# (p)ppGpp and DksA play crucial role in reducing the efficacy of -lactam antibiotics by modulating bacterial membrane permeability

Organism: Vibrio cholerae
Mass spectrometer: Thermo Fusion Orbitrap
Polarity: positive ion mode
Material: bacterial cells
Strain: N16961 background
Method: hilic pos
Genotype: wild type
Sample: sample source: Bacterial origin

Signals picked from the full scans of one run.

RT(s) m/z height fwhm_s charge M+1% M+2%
250 270.9382 1.4e4 16 - - -
250 344.8709 1.1e4 14 - - -
250 435.6451 1.1e4 53 - - -
250 242.0772 1.0e4 12 - - -
250 420.8008 1.0e4 11 - - -
250 362.8424 8.3e3 11 - - -
250 188.1281 8.3e3 30 - - -
250 826.6637 7.9e3 35 - - -
250 396.8214 7.6e3 11 - - -
250 324.8862 7.6e3 11 - - -
250 288.9103 7.1e3 11 - - -
250 306.9149 6.1e3 12 - - -
252 244.0928 1.0e5 21 1 12 -
252 436.7747 1.2e4 14 - - -
252 801.7401 1.1e4 53 - - -
252 298.0968 1.0e4 110 - - -
252 250.9544 9.0e3 11 - - -
252 510.7071 7.6e3 14 - - -
252 144.1383 7.1e3 96 - - -
253 170.0964 1.1e4 207 - - -
253 910.3810 8.9e3 39 - - -
253 868.5227 8.6e3 43 - - -
253 847.5930 8.4e3 43 - - -
253 299.0541 7.3e3 59 - - -
253 139.0754 6.8e3 35 - - -
253 685.2037 6.5e3 9 - - -
253 189.8900 6.0e3 23 - - -
255 282.0487 4.6e4 21 - - -
255 172.0944 1.6e4 7 - - -
255 884.4965 8.6e3 43 - - -
255 441.6374 7.8e3 39 - - -
255 556.2753 7.2e3 62 - - -
255 676.4028 6.8e3 20 - - -
255 515.5697 6.4e3 34 - - -
255 779.8492 6.4e3 27 - - -
255 196.9523 6.2e3 37 - - -
257 297.9048 1.6e4 7 - - -
257 349.7332 1.0e4 62 - - -
257 821.7085 9.5e3 59 - - -
257 148.0969 8.3e3 12 - - -
